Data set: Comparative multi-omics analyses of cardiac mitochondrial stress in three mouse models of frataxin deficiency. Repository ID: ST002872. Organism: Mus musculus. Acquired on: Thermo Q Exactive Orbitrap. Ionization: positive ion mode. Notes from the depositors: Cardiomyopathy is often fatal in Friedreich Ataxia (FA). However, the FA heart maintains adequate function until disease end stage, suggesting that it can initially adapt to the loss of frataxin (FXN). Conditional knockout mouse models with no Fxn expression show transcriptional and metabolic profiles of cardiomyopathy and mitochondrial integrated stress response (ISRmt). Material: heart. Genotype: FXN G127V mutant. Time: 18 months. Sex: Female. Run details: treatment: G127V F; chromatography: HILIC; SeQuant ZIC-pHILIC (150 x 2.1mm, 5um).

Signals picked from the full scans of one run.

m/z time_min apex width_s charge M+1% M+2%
237.054 12.40 4.5e4 11 - - -
195.044 12.40 4.4e4 9 - - -
279.072 12.40 3.6e4 25 - - -
286.069 12.40 3.2e4 13 - - -
422.036 12.42 1.3e5 15 - - -
405.009 12.42 7.7e4 14 - - -
472.001 12.42 6.6e4 14 - - -
874.098 12.42 6.1e4 11 - - -
323.109 12.42 5.2e4 14 - - -
248.087 12.42 4.5e4 16 - - -
158.165 12.42 4.3e4 23 - - -
267.024 12.42 4.2e4 15 - - -
190.050 12.42 3.2e4 18 - - -
335.074 12.44 2.1e5 14 - - -
333.169 12.44 9.8e4 20 - - -
270.148 12.44 3.1e4 19 - - -
309.166 12.44 2.8e4 13 - - -
162.066 12.44 2.8e4 13 - - -
749.107 12.44 2.8e4 10 - - -
205.155 12.46 1.1e5 11 - - -
484.277 12.46 8.0e4 15 - - -
630.072 12.48 1.4e5 14 1 21 -
188.128 12.48 2.9e4 24 - - -
250.092 12.51 2.3e5 15 - - -
776.084 12.51 1.2e5 11 - - -
469.050 12.51 6.1e4 11 - - -
379.129 12.51 4.0e4 13 - - -
259.190 12.51 3.7e4 182 - - -
798.066 12.51 3.4e4 8 - - -
706.066 12.53 8.6e4 8 - - -
612.181 12.53 6.5e4 16 - - -
629.208 12.53 5.9e4 15 - - -
490.074 12.53 5.7e4 10 - - -
164.144 12.53 4.6e4 355 - - -
645.959 12.53 4.1e4 9 - - -
697.101 12.53 4.1e4 6 - - -
344.085 12.53 3.6e4 10 - - -
178.072 12.53 3.4e4 25 - - -
364.100 12.55 3.4e5 12 1 13 -
247.094 12.55 3.4e5 19 1 11 -
144.066 12.55 2.8e5 18 - - -
126.055 12.55 2.8e5 379 - - -
371.037 12.55 2.2e5 13 - - -
168.066 12.55 1.7e5 11 - - -
226.038 12.55 5.2e4 9 - - -
526.015 12.55 4.5e4 11 - - -
487.117 12.57 3.1e5 14 1 19 9
142.086 12.57 9.2e4 26 - - -
218.984 12.57 8.9e4 55 - - -
195.003 12.57 8.6e4 16 - - -
260.011 12.57 6.7e4 50 - - -
164.008 12.57 5.5e4 16 - - -
401.061 12.57 4.7e4 11 - - -
447.033 12.57 4.5e4 9 - - -
351.070 12.57 3.6e4 10 - - -
116.034 12.57 3.1e4 12 - - -
191.066 12.59 3.3e5 11 - - -
300.084 12.59 1.8e5 12 - - -
202.108 12.59 1.0e5 14 - - -
231.027 12.59 7.0e4 12 - - -
120.081 12.59 3.5e4 187 - - -
428.060 12.59 3.3e4 7 - - -
157.061 12.59 3.1e4 6 - - -
167.118 12.59 2.8e4 19 - - -
146.980 12.61 2.3e5 23 - - -
196.961 12.61 1.1e5 10 - - -
221.077 12.61 7.8e4 12 - - -
247.048 12.61 5.1e4 53 - - -
613.159 12.61 3.5e4 23 - - -
358.876 12.61 3.3e4 15 - - -
253.008 12.63 1.0e5 12 - - -
357.934 12.63 9.8e4 25 - - -
212.032 12.63 8.9e4 11 - - -
213.016 12.63 7.8e4 12 - - -
248.053 12.63 7.7e4 11 - - -
227.100 12.63 6.5e4 11 - - -
97.028 12.63 5.3e4 14 - - -
353.921 12.63 4.8e4 13 - - -
371.057 12.63 4.6e4 12 - - -
123.044 12.63 3.6e4 9 - - -
392.915 12.63 3.2e4 7 - - -
235.129 12.63 3.1e4 7 - - -
416.860 12.65 3.2e5 11 - - -
140.011 12.65 2.9e5 27 - - -
438.843 12.65 1.8e5 11 - - -
98.984 12.65 1.7e5 27 - - -
116.011 12.65 1.6e5 15 - - -
414.884 12.65 1.5e5 19 - - -
239.139 12.65 1.4e5 59 - - -
336.894 12.65 1.4e5 13 - - -
346.041 12.65 1.4e5 15 - - -
430.862 12.65 1.4e5 20 - - -
433.887 12.65 1.3e5 13 - - -
373.912 12.65 1.2e5 42 - - -
180.087 12.65 1.0e5 18 - - -
146.027 12.65 9.6e4 13 - - -
528.839 12.65 6.3e4 15 - - -
584.089 12.65 5.9e4 13 - - -
460.824 12.65 5.0e4 13 - - -
400.901 12.65 4.3e4 11 - - -
